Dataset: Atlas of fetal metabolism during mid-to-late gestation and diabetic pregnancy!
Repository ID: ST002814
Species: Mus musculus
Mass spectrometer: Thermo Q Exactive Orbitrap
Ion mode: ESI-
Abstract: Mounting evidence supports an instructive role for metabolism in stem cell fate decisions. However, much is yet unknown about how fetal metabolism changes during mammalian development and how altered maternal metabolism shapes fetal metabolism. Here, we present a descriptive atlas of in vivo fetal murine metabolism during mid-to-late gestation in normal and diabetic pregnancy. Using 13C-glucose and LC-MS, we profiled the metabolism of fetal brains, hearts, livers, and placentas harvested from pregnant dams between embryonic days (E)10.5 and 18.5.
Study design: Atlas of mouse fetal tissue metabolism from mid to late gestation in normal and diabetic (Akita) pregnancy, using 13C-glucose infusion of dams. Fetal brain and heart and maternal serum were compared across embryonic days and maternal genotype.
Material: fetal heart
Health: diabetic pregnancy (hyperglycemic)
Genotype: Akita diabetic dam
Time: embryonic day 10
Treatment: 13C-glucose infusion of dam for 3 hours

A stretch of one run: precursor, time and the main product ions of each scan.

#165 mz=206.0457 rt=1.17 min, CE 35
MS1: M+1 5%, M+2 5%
peak 79.956 7
peak 166.053 100

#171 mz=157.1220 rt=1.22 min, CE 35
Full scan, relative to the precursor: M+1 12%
peak 62.030 2
peak 66.024 2
peak 90.970 19
peak 113.060 14
peak 157.122 100

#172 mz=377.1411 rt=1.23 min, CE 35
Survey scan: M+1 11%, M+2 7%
peak 79.956 5
peak 166.053 100

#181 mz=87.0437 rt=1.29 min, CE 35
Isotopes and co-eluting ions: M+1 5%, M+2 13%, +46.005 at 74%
peak 53.887 3
peak 76.087 5
peak 87.044 100

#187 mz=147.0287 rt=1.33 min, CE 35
peak 62.017 44
peak 68.994 47
peak 106.902 47
peak 147.028 100

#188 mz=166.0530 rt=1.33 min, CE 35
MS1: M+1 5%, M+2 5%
peak 68.994 7
peak 79.956 36
peak 80.964 3
peak 166.053 100

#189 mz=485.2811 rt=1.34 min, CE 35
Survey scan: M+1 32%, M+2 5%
peak 53.919 1
peak 53.921 5
peak 469.250 1
peak 485.281 100

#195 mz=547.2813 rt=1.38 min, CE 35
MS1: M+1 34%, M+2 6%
peak 53.921 5
peak 485.281 100

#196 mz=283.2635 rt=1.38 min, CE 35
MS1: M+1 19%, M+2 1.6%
peak 283.149 1
peak 283.197 1
peak 283.264 100
peak 283.316 1
peak 283.327 1

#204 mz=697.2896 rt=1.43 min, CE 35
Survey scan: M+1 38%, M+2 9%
peak 60.992 100
peak 297.125 4

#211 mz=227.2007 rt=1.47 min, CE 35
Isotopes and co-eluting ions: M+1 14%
peak 227.099 1
peak 227.153 1
peak 227.201 100
peak 227.237 1
peak 227.290 1

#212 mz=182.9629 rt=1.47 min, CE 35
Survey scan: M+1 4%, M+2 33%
peak 112.960 100
peak 112.984 9

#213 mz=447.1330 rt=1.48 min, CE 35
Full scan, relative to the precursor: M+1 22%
peak 78.958 6
peak 149.000 4
peak 158.924 1
peak 179.010 1
peak 225.007 1
peak 417.123 1
peak 447.133 100

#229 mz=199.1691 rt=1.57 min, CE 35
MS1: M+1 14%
peak 128.995 1
peak 199.169 100

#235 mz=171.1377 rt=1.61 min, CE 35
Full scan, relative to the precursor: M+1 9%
peak 153.127 1
peak 171.138 100

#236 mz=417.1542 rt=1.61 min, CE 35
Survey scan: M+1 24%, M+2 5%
peak 91.054 4
peak 135.044 100

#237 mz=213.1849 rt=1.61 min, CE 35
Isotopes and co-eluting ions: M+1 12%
peak 59.012 2
peak 71.049 1
peak 141.127 1
peak 168.989 1
peak 169.159 5
peak 195.138 1
peak 213.185 100

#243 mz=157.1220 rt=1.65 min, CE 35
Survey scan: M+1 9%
peak 157.065 1
peak 157.095 1
peak 157.122 100
peak 157.143 1
peak 157.172 1

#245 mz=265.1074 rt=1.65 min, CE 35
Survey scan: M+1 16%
peak 59.012 41
peak 69.033 25
peak 71.012 9
peak 79.017 6
peak 85.028 84
peak 96.959 100
peak 97.028 29

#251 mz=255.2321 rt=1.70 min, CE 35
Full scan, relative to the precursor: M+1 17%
peak 255.114 1
peak 255.232 100
peak 255.334 1

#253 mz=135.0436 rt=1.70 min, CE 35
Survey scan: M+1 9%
peak 91.054 64
peak 92.057 7
peak 107.048 4
peak 108.020 5
peak 135.044 100

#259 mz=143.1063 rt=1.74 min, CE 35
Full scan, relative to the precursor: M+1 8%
peak 143.062 1
peak 143.083 2
peak 143.106 100
peak 143.146 1
peak 143.157 1

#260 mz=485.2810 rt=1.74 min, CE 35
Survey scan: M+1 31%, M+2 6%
peak 53.919 1
peak 53.921 5
peak 469.250 1
peak 485.281 100

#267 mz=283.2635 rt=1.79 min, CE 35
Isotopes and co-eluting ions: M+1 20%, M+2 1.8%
peak 283.139 1
peak 283.199 1
peak 283.263 100
peak 283.330 1

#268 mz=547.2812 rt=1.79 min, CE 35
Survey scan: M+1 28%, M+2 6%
peak 53.921 5
peak 485.281 100

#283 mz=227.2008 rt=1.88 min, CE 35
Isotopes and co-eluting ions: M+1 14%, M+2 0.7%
peak 209.165 2
peak 227.201 100

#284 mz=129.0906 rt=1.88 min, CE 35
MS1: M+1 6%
peak 58.992 1
peak 73.029 1
peak 82.888 1
peak 129.091 100

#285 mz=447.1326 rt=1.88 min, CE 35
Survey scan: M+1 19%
peak 78.958 5
peak 121.028 73
peak 135.044 5
peak 149.000 4
peak 165.018 76
peak 447.133 100

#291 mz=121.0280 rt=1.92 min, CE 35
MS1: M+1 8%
peak 93.033 9
peak 96.069 1
peak 108.020 3
peak 121.028 100

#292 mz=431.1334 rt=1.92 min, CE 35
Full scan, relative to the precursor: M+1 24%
peak 121.028 100
peak 135.044 47
peak 149.023 13
peak 165.018 44
peak 205.159 5
peak 283.264 13
peak 295.081 8

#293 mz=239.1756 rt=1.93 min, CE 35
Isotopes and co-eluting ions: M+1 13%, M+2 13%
peak 58.028 12
peak 62.963 4
peak 78.958 15
peak 83.012 6
peak 91.049 7
peak 121.028 100
peak 126.091 5
peak 151.111 9
peak 195.138 16
peak 205.159 5
peak 221.166 5
peak 223.027 28

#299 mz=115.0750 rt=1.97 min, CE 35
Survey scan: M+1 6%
peak 60.087 1
peak 76.891 1
peak 80.045 1
peak 88.104 1
peak 115.075 100

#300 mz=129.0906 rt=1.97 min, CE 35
peak 59.012 56
peak 75.007 16
peak 85.064 100
peak 86.068 5
peak 87.044 6
peak 99.007 6

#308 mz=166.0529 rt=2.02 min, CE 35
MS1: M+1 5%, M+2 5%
peak 68.994 4
peak 71.012 7
peak 78.957 4
peak 81.033 100
peak 81.952 50
peak 81.960 11
peak 96.043 4
peak 97.064 4
peak 124.039 5
peak 125.023 33
peak 125.059 14
peak 125.096 36
peak 150.009 5
peak 153.005 52

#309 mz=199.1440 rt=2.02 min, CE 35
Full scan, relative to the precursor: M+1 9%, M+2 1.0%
peak 181.133 100
peak 182.137 4

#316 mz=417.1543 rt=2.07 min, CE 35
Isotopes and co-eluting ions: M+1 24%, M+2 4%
peak 135.044 100

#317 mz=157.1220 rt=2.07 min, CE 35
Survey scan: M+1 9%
peak 57.033 1
peak 59.012 1
peak 71.012 1
peak 73.028 1
peak 83.048 1
peak 85.064 1
peak 97.064 1
peak 99.043 1
peak 111.080 1
peak 113.060 2
peak 113.096 4
peak 116.070 1
peak 139.075 2
peak 157.122 100

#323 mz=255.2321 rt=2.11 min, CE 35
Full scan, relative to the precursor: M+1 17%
peak 255.125 1
peak 255.188 1
peak 255.232 100
peak 255.289 1

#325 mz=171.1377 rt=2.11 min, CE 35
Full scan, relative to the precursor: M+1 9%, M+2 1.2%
peak 59.012 1
peak 79.956 4
peak 96.959 5
peak 107.049 4
peak 111.080 1
peak 127.029 1
peak 127.075 4
peak 127.111 2
peak 128.049 1
peak 130.086 1
peak 144.043 1
peak 153.091 2
peak 153.102 3
peak 171.138 100

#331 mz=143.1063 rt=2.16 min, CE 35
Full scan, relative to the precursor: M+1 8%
peak 125.060 1
peak 143.106 100

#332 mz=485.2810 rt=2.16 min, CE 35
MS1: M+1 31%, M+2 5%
peak 53.919 1
peak 53.921 5
peak 469.252 1
peak 485.281 100

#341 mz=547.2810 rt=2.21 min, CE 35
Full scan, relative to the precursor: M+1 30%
peak 53.921 5
peak 485.281 100

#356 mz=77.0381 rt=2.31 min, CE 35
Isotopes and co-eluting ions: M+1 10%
peak 58.069 81
peak 59.014 79
peak 63.303 100

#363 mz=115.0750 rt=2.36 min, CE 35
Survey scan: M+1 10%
peak 57.926 1
peak 71.012 10
peak 72.044 1
peak 83.939 1
peak 115.075 100

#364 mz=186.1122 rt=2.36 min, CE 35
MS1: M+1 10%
peak 97.064 7
peak 125.096 100
peak 142.122 7
peak 186.112 73

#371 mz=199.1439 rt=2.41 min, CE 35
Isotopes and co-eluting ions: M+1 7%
peak 128.995 9
peak 181.133 100

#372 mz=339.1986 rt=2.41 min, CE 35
peak 72.992 1
peak 183.011 8
peak 339.199 100

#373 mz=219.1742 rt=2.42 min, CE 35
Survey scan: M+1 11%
peak 59.012 1
peak 71.012 1
peak 80.964 1
peak 87.007 2
peak 103.002 1
peak 175.050 1
peak 176.033 2
peak 219.175 100

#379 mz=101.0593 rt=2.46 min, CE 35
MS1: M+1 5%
peak 57.033 100
peak 59.012 27
peak 59.024 7
peak 59.049 8
peak 60.008 16

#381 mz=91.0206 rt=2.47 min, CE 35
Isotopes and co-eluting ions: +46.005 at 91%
peak 74.989 100
peak 75.961 14
peak 91.021 30

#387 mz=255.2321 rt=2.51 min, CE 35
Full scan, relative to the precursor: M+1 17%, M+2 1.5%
peak 255.112 1
peak 255.178 1
peak 255.185 1
peak 255.232 100
peak 255.290 1

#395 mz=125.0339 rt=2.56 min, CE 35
peak 57.011 9
peak 69.033 11
peak 81.033 46
peak 83.990 9
peak 96.958 18
peak 99.029 12
peak 107.049 9
peak 125.034 100

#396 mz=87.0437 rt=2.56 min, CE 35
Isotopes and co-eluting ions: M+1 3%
peak 87.023 2
peak 87.044 100
peak 87.068 1

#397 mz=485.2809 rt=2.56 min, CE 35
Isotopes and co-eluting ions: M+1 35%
peak 53.919 1
peak 53.921 5
peak 469.247 1
peak 485.281 100

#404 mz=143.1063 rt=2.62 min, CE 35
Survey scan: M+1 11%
peak 57.033 1
peak 59.012 2
peak 71.049 1
peak 73.028 1
peak 74.023 1
peak 78.998 1
peak 83.049 1
peak 85.028 1
peak 97.064 1
peak 99.044 2
peak 99.080 2
peak 111.007 1
peak 125.060 1
peak 143.106 100

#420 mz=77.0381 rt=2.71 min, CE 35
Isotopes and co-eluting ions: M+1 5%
peak 54.898 89
peak 57.307 82
peak 64.509 100
peak 65.391 83

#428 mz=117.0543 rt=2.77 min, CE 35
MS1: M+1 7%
peak 59.012 100
peak 71.049 13
peak 73.028 14
peak 117.054 50

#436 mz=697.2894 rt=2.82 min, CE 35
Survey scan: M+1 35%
peak 60.992 100
peak 485.281 4

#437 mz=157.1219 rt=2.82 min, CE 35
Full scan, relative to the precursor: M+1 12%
peak 71.049 2
peak 86.059 3
peak 90.970 4
peak 95.049 2
peak 97.064 2
peak 111.080 2
peak 112.039 3
peak 113.059 10
peak 113.096 3
peak 114.055 2
peak 116.070 3
peak 129.053 2
peak 139.075 2
peak 157.122 100

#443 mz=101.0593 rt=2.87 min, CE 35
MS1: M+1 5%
peak 57.033 100
peak 59.012 8
peak 60.008 5
peak 85.028 8

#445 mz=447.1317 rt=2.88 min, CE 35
peak 78.958 4
peak 88.039 12
peak 121.028 26
peak 135.043 3
peak 146.081 4
peak 148.999 4
peak 165.018 29
peak 218.102 6
peak 219.001 1
peak 447.133 100

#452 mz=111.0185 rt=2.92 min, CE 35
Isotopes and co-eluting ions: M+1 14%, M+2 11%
peak 50.023 1
peak 67.017 20
peak 68.013 9
peak 69.033 3
peak 83.049 1
peak 111.019 100

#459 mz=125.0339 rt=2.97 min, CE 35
peak 77.935 9
peak 80.971 9
peak 81.033 22
peak 82.028 15
peak 96.959 100
peak 97.028 10
peak 105.891 9
peak 125.034 84

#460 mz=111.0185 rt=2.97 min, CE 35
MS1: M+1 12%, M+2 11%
peak 68.994 100
peak 69.033 30
peak 85.028 4
peak 92.994 4

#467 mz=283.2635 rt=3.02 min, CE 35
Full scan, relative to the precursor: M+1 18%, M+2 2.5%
peak 135.043 1
peak 283.263 100

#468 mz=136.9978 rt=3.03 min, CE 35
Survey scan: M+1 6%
peak 65.013 4
peak 65.997 100
peak 93.033 5
peak 93.044 7
peak 94.028 38
peak 136.998 71

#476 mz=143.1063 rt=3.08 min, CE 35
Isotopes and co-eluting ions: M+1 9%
peak 57.033 1
peak 73.028 1
peak 78.998 3
peak 83.049 1
peak 87.007 1
peak 97.064 1
peak 99.007 3
peak 99.044 4
peak 99.080 1
peak 99.924 1
peak 100.039 2
peak 100.075 1
peak 125.060 2
peak 143.106 100

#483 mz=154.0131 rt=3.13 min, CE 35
peak 59.012 8
peak 67.017 40
peak 67.037 9
peak 80.964 12
peak 81.020 11
peak 82.959 8
peak 83.012 14
peak 98.000 100
peak 111.008 62
peak 111.019 72
peak 111.026 11
peak 111.044 16
peak 111.080 32
peak 138.005 9

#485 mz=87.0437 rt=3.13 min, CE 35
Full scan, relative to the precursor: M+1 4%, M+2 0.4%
peak 73.998 1
peak 87.044 100

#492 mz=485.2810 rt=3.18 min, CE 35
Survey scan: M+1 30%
peak 53.919 1
peak 53.921 5
peak 88.039 3
peak 146.081 1
peak 218.103 2
peak 485.281 100

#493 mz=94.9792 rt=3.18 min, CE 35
peak 76.969 100
peak 94.979 80

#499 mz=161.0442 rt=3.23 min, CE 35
peak 72.992 11
peak 75.007 24
peak 80.964 16
peak 87.007 17
peak 88.039 13
peak 89.023 15
peak 92.049 16
peak 96.965 24
peak 117.070 17
peak 119.024 84
peak 119.049 13
peak 120.019 13
peak 120.044 18
peak 136.006 100

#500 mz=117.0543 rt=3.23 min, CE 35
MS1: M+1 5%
peak 59.012 100
peak 60.992 10
peak 71.049 9
peak 73.028 36
peak 87.044 13
peak 117.054 44

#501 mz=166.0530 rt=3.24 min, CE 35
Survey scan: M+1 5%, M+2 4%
peak 69.033 14
peak 78.958 9
peak 79.956 10
peak 81.033 13
peak 81.952 100
peak 95.013 9
peak 96.959 10
peak 97.028 25
peak 124.039 14
peak 125.035 16
peak 125.060 14
peak 125.096 12
peak 150.988 37
peak 153.006 13

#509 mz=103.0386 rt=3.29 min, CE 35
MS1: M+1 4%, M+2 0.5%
peak 57.033 52
peak 59.012 5
peak 85.028 2
peak 101.023 4
peak 103.039 100

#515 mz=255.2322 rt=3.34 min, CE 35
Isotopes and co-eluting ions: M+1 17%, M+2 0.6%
peak 167.107 4
peak 255.232 100

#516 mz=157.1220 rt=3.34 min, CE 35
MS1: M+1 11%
peak 59.012 2
peak 69.033 7
peak 73.028 2
peak 86.059 3
peak 90.970 6
peak 95.049 2
peak 97.064 4
peak 112.039 3
peak 113.059 13
peak 113.096 3
peak 114.054 3
peak 114.091 4
peak 129.054 2
peak 157.122 100

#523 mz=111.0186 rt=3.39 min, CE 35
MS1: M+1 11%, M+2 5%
peak 67.018 17
peak 68.013 6
peak 78.889 1
peak 111.019 100

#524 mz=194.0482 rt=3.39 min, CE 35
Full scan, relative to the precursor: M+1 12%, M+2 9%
peak 76.081 12
peak 97.049 14
peak 109.039 23
peak 109.998 32
peak 136.003 17
peak 138.002 15
peak 152.034 14
peak 152.045 15
peak 153.005 14
peak 153.029 100
peak 178.108 15

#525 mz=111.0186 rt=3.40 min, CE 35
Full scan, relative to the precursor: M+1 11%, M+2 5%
peak 68.994 100
peak 69.033 22
peak 71.012 7
peak 85.028 6
peak 96.008 11
peak 104.996 5

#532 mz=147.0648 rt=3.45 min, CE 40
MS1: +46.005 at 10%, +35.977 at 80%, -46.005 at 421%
peak 56.954 9
peak 59.012 100
peak 68.994 16
peak 71.049 14
peak 85.028 25
peak 87.007 14
peak 101.059 69
peak 147.065 97

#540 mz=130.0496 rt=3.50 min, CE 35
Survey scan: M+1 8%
peak 85.064 6
peak 88.039 100
peak 130.050 10

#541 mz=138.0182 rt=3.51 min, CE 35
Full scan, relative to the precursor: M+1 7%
peak 94.028 100
peak 95.024 14
peak 111.936 6
peak 138.018 28

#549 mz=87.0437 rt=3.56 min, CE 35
peak 51.929 1
peak 59.012 2
peak 68.008 1
peak 73.042 1
peak 87.044 100

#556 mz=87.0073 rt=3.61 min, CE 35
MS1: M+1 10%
peak 59.012 11
peak 59.984 4
peak 87.007 100

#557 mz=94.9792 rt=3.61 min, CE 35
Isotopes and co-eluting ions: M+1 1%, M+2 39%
peak 62.963 7
peak 76.969 100
peak 94.979 80

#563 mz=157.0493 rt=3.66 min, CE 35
peak 60.992 9
peak 70.028 17
peak 72.044 8
peak 74.023 100
peak 88.039 8
peak 97.028 5
peak 97.064 11
peak 98.023 31
peak 98.060 5
peak 113.059 6
peak 115.038 6
peak 115.075 16
peak 116.034 28
peak 116.070 6

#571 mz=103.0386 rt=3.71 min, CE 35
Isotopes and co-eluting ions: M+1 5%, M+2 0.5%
peak 57.033 5
peak 59.012 100
peak 103.039 33

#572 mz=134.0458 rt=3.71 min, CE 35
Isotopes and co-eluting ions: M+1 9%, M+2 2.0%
peak 79.956 1
peak 80.964 5
peak 92.024 2
peak 107.035 9
peak 134.046 100

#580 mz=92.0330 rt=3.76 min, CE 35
peak 74.022 2
peak 74.989 1
peak 90.018 2
peak 92.033 100

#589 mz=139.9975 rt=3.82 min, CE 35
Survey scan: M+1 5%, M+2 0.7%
peak 68.013 26
peak 68.997 100
peak 96.008 17
peak 139.997 65
